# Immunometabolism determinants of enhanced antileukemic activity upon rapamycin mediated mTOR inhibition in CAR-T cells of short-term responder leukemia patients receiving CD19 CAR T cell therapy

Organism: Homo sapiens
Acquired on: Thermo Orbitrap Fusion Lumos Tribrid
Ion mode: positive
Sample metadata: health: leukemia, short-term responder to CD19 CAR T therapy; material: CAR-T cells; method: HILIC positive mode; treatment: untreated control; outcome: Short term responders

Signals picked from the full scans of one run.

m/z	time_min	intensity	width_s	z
138.0914	8.83	1.8e5	12	-
120.0808	8.83	1.8e5	18	-
288.2535	8.83	1.8e5	9	1
196.1445	8.83	1.7e5	5	-
136.0618	8.83	1.6e5	5	-
154.0863	8.83	1.5e5	3	-
239.1490	8.83	1.5e5	64	-
106.0862	8.84	1.2e6	6	1
130.1590	8.84	4.1e5	11	-
247.1667	8.84	2.8e5	17	-
101.0709	8.84	2.5e5	5	-
105.0659	8.84	2.1e5	4	-
87.0553	8.84	1.9e5	5	-
166.0975	8.84	1.7e5	11	-
180.1020	8.84	1.6e5	5	-
338.3419	8.84	1.4e5	4	-
89.0346	8.85	3.0e5	5	-
274.0857	8.85	2.3e5	6	-
261.0779	8.86	2.9e5	60	-
123.9644	8.86	2.9e5	4	-
122.0812	8.86	2.3e5	27	-
118.0862	8.87	3.2e5	6	-
392.2462	8.87	1.6e5	53	-
81.0447	8.88	6.3e5	4	-
117.1134	8.88	5.1e5	2	-
156.9840	8.89	4.5e5	18	1
152.0567	8.90	2.6e5	5	-
102.1278	8.91	1.3e6	4	-
117.1135	8.92	8.8e5	7	-
153.0902	8.92	4.9e5	36	-
92.0369	8.92	2.5e5	4	-
122.0964	8.92	2.4e5	4	-
155.0872	8.92	1.6e5	33	-
119.1259	8.94	4.1e5	2	-
140.0019	8.95	1.1e6	26	-
103.9553	8.95	4.4e5	4	-
95.0604	8.95	3.0e5	14	-
125.1073	8.97	4.5e5	2	-
106.0862	8.97	4.3e5	5	-
235.2382	8.98	8.6e5	5	1
100.1121	8.98	4.5e5	4	-
134.1176	8.98	1.8e5	4	-
125.0709	9.00	2.1e5	5	-
104.1070	9.01	6.0e5	5	-
125.1073	9.01	5.3e5	2	-
89.0345	9.01	5.2e5	8	-
112.0505	9.02	3.8e5	4	-
362.0887	9.02	3.3e5	5	1
251.0697	9.02	3.0e5	17	1
244.0929	9.02	2.6e5	4	-
225.1599	9.02	1.3e5	36	-
83.0604	9.03	1.5e6	14	-
102.1277	9.03	1.4e6	11	-
81.0447	9.03	6.0e5	8	-
92.0369	9.03	2.5e5	10	-
102.0550	9.03	1.7e5	45	-
266.1807	9.03	1.5e5	8	-
232.0752	9.03	1.3e5	5	-
119.1259	9.04	8.9e5	5	-
130.1590	9.04	3.7e5	14	-
101.0709	9.05	1.8e5	6	-
246.1701	9.06	1.4e6	7	1
125.1073	9.06	5.1e5	7	-
208.1162	9.07	1.6e6	4	1
81.0447	9.07	6.7e5	2	-
117.1135	9.08	8.0e5	31	-
101.0709	9.08	1.8e5	9	-
95.0604	9.09	2.8e5	6	-
124.0869	9.10	5.2e5	5	-
118.0863	9.12	8.5e5	12	-
89.0346	9.12	4.9e5	3	-
100.1121	9.12	3.0e5	3	1
102.1277	9.15	1.2e6	14	-
89.0345	9.15	5.6e5	4	-
81.0447	9.16	6.1e5	7	-
125.0709	9.16	4.1e5	10	1
95.0604	9.16	3.0e5	9	-
124.0869	9.18	5.7e5	4	-
106.0863	9.18	5.4e5	18	-
125.1073	9.18	4.4e5	4	-
92.0369	9.18	2.3e5	5	-
104.1070	9.19	4.0e5	7	-
103.9554	9.19	2.8e5	17	-
152.0473	9.19	1.8e5	62	-
262.0857	9.20	4.3e5	60	-
100.1120	9.20	2.8e5	8	-
198.0873	9.20	1.8e5	4	-
279.0388	9.21	3.1e5	9	-
220.1180	9.23	1.9e5	4	-
92.0369	9.24	2.1e5	5	-
234.1966	9.25	2.0e5	32	-
182.1087	9.26	1.4e5	7	-
115.0866	9.29	6.8e5	6	-
81.0447	9.30	5.6e5	4	-
92.0369	9.30	2.3e5	6	-
139.0503	9.30	1.5e5	4	-
130.1590	9.31	3.2e5	8	-
187.1442	9.31	1.3e5	17	-
115.0866	9.34	1.0e6	5	-
121.9661	9.34	3.2e5	38	-
101.0709	9.34	1.7e5	9	-
74.0964	9.35	1.7e6	16	-
119.1259	9.35	7.5e5	14	-
125.1073	9.35	3.7e5	6	-
100.1121	9.35	2.9e5	11	-
299.0103	9.35	1.3e5	20	-
232.1545	9.36	6.8e5	5	1
81.0447	9.36	5.9e5	3	-
122.0964	9.36	2.5e5	5	-
100.0869	9.38	2.4e5	16	-
106.0863	9.39	8.3e5	9	-
223.0748	9.39	2.2e5	10	-
267.9680	9.39	1.4e5	17	-
265.1772	9.40	1.4e6	21	1
181.0334	9.40	1.3e6	16	-
162.0087	9.40	4.1e5	20	-
276.1013	9.41	9.4e5	7	1
92.0369	9.41	2.2e5	10	-
298.0833	9.41	1.7e5	7	-
251.0697	9.42	8.7e5	13	1
334.1544	9.42	4.2e5	8	-
119.1259	9.43	7.0e5	6	-
220.1809	9.43	2.9e5	26	1
206.1400	9.43	2.4e5	18	-
207.1240	9.43	2.3e5	21	-
164.0069	9.43	1.7e5	21	-
273.0517	9.44	1.3e5	13	-
216.1707	9.47	1.9e5	4	-
119.1260	9.49	6.5e5	9	-
216.0278	9.49	2.5e5	11	-
182.0318	9.49	1.5e5	26	-
122.0812	9.50	2.0e5	15	-
199.0012	9.51	1.5e6	27	-
101.0709	9.51	2.1e5	11	-
125.1073	9.52	5.3e5	12	-
165.0510	9.52	4.7e5	29	-
158.0125	9.52	4.2e5	26	-
293.0916	9.52	1.4e5	10	-
200.9966	9.53	5.7e5	27	1
225.0541	9.54	1.4e5	9	-
175.0013	9.55	1.6e5	11	-
157.9746	9.56	2.2e5	28	-
95.0604	9.57	2.9e5	44	-
258.9861	9.57	1.4e5	15	-
106.0862	9.58	1.3e6	9	-
120.0806	9.58	4.6e5	3	-
136.0618	9.58	2.5e5	19	-
118.0651	9.60	1.3e6	2	-
132.0524	9.60	1.1e6	2	-
108.0524	9.60	8.3e5	2	-
167.0785	9.60	3.3e5	9	-
89.0345	9.60	3.2e5	3	-
721.5058	9.60	2.3e5	58	-
522.2259	9.61	1.6e5	7	-
168.0863	9.62	6.9e5	3	-
106.0732	9.62	1.9e5	7	-
247.0360	9.62	1.7e5	10	-
132.0525	9.63	1.3e6	6	1
102.1277	9.63	9.1e5	7	-
89.0345	9.63	4.5e5	3	-
394.1030	9.63	2.9e5	3	-
422.1955	9.63	1.9e5	7	-
166.7931	9.63	1.3e5	6	-
74.0964	9.63	1.5e6	5	-
150.0631	9.63	1.3e6	7	-
211.0535	9.63	7.5e5	10	1
145.0842	9.63	5.5e5	8	1
521.2235	9.63	4.0e5	7	-
411.0738	9.63	3.9e5	10	-
283.0305	9.63	3.6e5	12	-
103.0497	9.63	3.3e5	7	-
395.1956	9.63	3.2e5	8	-
122.0964	9.63	2.6e5	61	-
333.1721	9.63	2.6e5	6	-
391.0872	9.63	2.6e5	8	1
103.0542	9.63	2.3e5	7	-
559.1825	9.63	2.1e5	9	-
94.0732	9.63	2.1e5	7	-
285.0261	9.63	1.5e5	8	-
454.1604	9.63	1.4e5	6	-
189.0716	9.64	1.6e6	5	1
537.2011	9.64	1.4e6	7	1
92.0575	9.64	7.3e5	8	-
122.0810	9.64	6.5e5	6	-
205.0455	9.64	3.1e5	5	-
120.0764	9.64	2.8e5	7	-
122.0680	9.64	2.2e5	7	-
152.0706	9.64	1.8e5	15	-
204.0197	9.64	1.4e5	17	-
353.0863	9.64	1.3e5	7	-
105.0658	9.64	1.3e5	17	-
336.0490	9.65	5.0e5	9	1
393.1009	9.65	3.1e5	11	-
191.0896	9.65	2.5e5	7	-
555.1738	9.65	1.8e5	7	-
91.0542	9.65	1.8e5	11	-
389.0917	9.66	6.5e5	8	1
121.0893	9.66	5.9e5	6	-
308.1389	9.66	3.4e5	11	-
337.1428	9.66	2.8e5	60	-
197.1284	9.66	2.1e5	50	-
131.0815	9.66	2.0e5	6	-
408.1797	9.66	1.7e5	20	-
430.1616	9.66	1.4e5	14	-
102.1277	9.67	1.0e6	7	-
167.0831	9.67	1.0e6	3	-
144.1020	9.67	4.7e5	5	-
431.1399	9.67	2.7e5	10	-
266.0806	9.67	1.5e5	14	-
250.0857	9.68	5.5e5	14	-
89.0709	9.68	2.9e5	8	-
272.0676	9.68	1.5e5	9	-
265.0578	9.69	8.1e5	13	1
89.0345	9.70	4.8e5	3	-
178.0863	9.70	2.4e5	5	-
359.1244	9.70	2.3e5	15	-
130.0863	9.70	1.9e5	6	-
167.1629	9.71	1.4e6	5	1
722.5089	9.71	1.3e5	57	-
144.1132	9.72	3.8e5	23	-
249.0802	9.72	2.1e5	14	-
89.0345	9.73	4.6e5	3	-
228.0198	9.73	4.5e5	43	-
220.1081	9.73	1.4e5	13	-
101.0709	9.74	6.7e5	8	-
119.0832	9.74	2.6e5	5	-
247.0939	9.74	2.3e5	20	-
140.0682	9.74	1.9e5	5	-
287.0397	9.74	1.5e5	9	-
125.1073	9.76	6.1e5	11	1
252.0197	9.77	5.8e5	62	1
435.1622	9.77	3.3e5	8	1
98.0713	9.77	2.9e5	9	-
210.9931	9.77	2.3e5	61	-
473.1089	9.77	1.4e5	7	-
200.0230	9.78	5.9e5	26	-
124.0869	9.78	5.9e5	26	-
152.0567	9.78	2.4e5	5	-
306.0811	9.78	1.7e5	4	-
84.9110	9.78	1.6e5	3	-
284.0990	9.79	3.2e5	5	-
291.0623	9.80	1.2e6	6	1
241.0853	9.80	6.6e5	6	-
313.0442	9.80	4.9e5	5	-
83.0604	9.81	1.5e6	18	-
102.1277	9.81	1.0e6	9	-
125.1073	9.81	6.8e5	4	-
130.1590	9.81	4.2e5	26	1
100.0869	9.81	3.5e5	14	-
88.0757	9.81	2.7e5	20	-
348.0536	9.81	1.8e5	5	-
307.0362	9.82	8.3e5	3	1
86.9086	9.82	6.7e5	4	-
329.0181	9.82	5.7e5	3	-
96.9218	9.82	1.8e5	2	-
84.9112	9.83	1.6e6	4	-
344.9919	9.83	8.5e5	4	-
223.0748	9.83	5.4e5	5	-
194.8549	9.83	2.5e5	2	-
162.0087	9.83	2.5e5	10	-
81.0447	9.84	5.7e5	12	-
181.0334	9.84	5.1e5	8	-
196.9523	9.84	2.0e5	4	-
122.0713	9.85	1.7e6	3	-
144.0478	9.85	7.6e5	3	-
79.9895	9.85	5.2e5	2	-
232.8109	9.85	2.8e5	18	-
164.1281	9.85	2.1e5	4	-
277.1048	9.85	1.9e5	3	-
243.0014	9.86	1.4e6	5	1
94.9296	9.86	6.6e5	6	-
84.9113	9.86	6.3e5	2	-
156.0785	9.86	4.3e5	10	-
340.9781	9.86	2.3e5	7	-
442.9690	9.86	1.4e5	2	-
136.9333	9.87	1.2e6	5	-
438.9553	9.87	2.9e5	6	-
317.9239	9.87	2.8e5	7	-
114.8929	9.88	7.3e5	18	-
290.8839	9.88	6.2e5	9	-
416.8957	9.88	4.3e5	6	-
506.8011	9.88	4.0e5	7	-
602.7809	9.88	3.2e5	7	-
604.7789	9.88	3.0e5	7	-
684.7873	9.88	2.5e5	5	-
310.8475	9.89	1.1e6	8	-
406.8269	9.89	5.7e5	7	-
137.9403	9.89	2.3e5	6	-
210.8728	9.89	2.1e5	7	-
83.7237	9.89	1.9e5	4	-
335.8686	9.89	1.8e5	9	-
612.8492	9.89	1.7e5	6	-
514.8323	9.90	1.5e6	5	-
140.9363	9.90	1.1e6	6	-
612.8096	9.90	1.0e6	4	-
222.8998	9.90	6.8e5	6	-
516.8308	9.90	6.5e5	5	-
418.8540	9.90	4.8e5	5	-
334.8688	9.90	4.2e5	4	-
826.7755	9.90	4.0e5	4	-
322.8749	9.90	3.5e5	5	-
408.8248	9.90	3.4e5	7	-
490.8833	9.90	3.0e5	7	-
124.9226	9.90	3.0e5	6	-
237.8916	9.90	2.7e5	9	-
599.9226	9.90	2.4e5	6	-
712.7838	9.90	2.3e5	4	-
728.7988	9.90	6.7e5	4	-
614.8076	9.90	5.4e5	4	-
83.2228	9.90	4.9e5	5	-
83.2244	9.90	3.8e5	5	-
77.9263	9.90	3.4e5	3	-
632.8204	9.90	3.1e5	3	-
394.9045	9.90	2.8e5	6	-
212.8519	9.90	2.5e5	16	-
808.7630	9.90	2.4e5	3	-
81.9878	9.90	2.2e5	6	-
307.9889	9.90	2.1e5	6	-
415.9008	9.90	1.5e5	6	-
79.9897	9.91	1.5e6	6	-
166.9507	9.91	4.4e5	7	-
710.7862	9.91	3.1e5	4	-
514.8716	9.91	2.9e5	6	-
436.8666	9.91	2.6e5	4	-
312.8453	9.91	2.4e5	7	-
83.7225	9.91	2.3e5	4	-
362.9049	9.91	2.1e5	6	-
666.7602	9.91	1.9e5	6	-
192.9066	9.91	1.5e5	7	-
212.8699	9.91	1.5e5	7	-
122.9245	9.92	1.5e6	6	-
392.9064	9.92	9.2e5	9	-
305.9908	9.92	7.7e5	6	-
403.9677	9.92	7.7e5	6	-
512.8741	9.92	6.4e5	7	-
610.8511	9.92	5.0e5	6	-
312.9024	9.92	4.2e5	9	-
210.0118	9.92	3.3e5	6	-
405.9661	9.92	3.0e5	6	-
486.8371	9.92	1.5e5	4	-
414.8974	9.93	1.2e6	7	-
372.8293	9.93	6.3e5	9	-
318.9186	9.93	5.7e5	7	-
501.9447	9.93	2.6e5	6	-
470.8061	9.93	2.5e5	7	-
292.8818	9.93	2.4e5	8	-
314.8981	9.93	2.3e5	3	-
396.9633	9.93	1.7e5	3	-
504.8037	9.94	5.1e5	7	-
298.9866	9.94	4.6e5	5	-
220.9415	9.94	3.4e5	9	-
277.1048	9.94	2.0e5	9	-
278.9532	9.94	1.4e5	13	-
156.0421	9.95	9.7e5	10	-
294.9296	9.95	7.8e5	9	-
178.9507	9.95	3.2e5	4	-
374.8268	9.95	2.0e5	8	-
261.0306	9.96	8.4e5	5	-
178.8735	9.96	4.9e5	13	-
100.0869	9.96	2.7e5	3	-
189.0524	9.96	2.5e5	11	-
196.9524	9.96	2.5e5	14	-
296.9277	9.96	1.4e5	5	-
132.1019	9.97	1.3e6	7	1
223.0748	9.97	8.6e5	6	1
233.0789	9.97	5.8e5	13	1
86.0964	9.98	9.5e5	5	-
130.1590	9.98	3.4e5	5	-
164.1281	9.98	1.7e5	5	-
94.9296	9.99	6.6e5	8	-
265.1773	9.99	2.0e5	27	-
98.0713	9.99	1.3e5	10	-
81.0447	10.00	5.5e5	3	-
124.0869	10.00	4.6e5	5	-
83.0604	10.01	1.4e6	11	-
176.1394	10.01	2.2e5	11	-
104.1070	10.02	1.5e5	19	-
89.0345	10.03	3.4e5	4	-
179.0353	10.04	1.4e6	25	-
181.0334	10.04	5.8e5	25	-
100.0869	10.04	5.0e5	8	1
162.0087	10.04	2.4e5	28	-
97.0760	10.04	2.0e5	14	-
160.1081	10.05	5.5e5	9	1
237.0905	10.05	1.8e5	18	-
130.1590	10.06	3.9e5	7	-
88.0757	10.06	2.6e5	7	-
89.0346	10.07	4.0e5	7	-
194.8549	10.07	3.2e5	16	-
160.9014	10.08	3.3e5	13	-
139.9147	10.09	2.9e5	23	-
81.0447	10.11	5.1e5	6	-
86.0964	10.12	3.9e5	4	-
179.0486	10.12	3.4e5	7	-
217.0045	10.13	1.3e5	7	-
81.0447	10.14	4.9e5	2	-
88.0757	10.14	3.3e5	7	-
158.1288	10.15	4.4e5	6	1
102.1277	10.17	1.0e6	16	-
124.0869	10.18	6.9e5	7	-
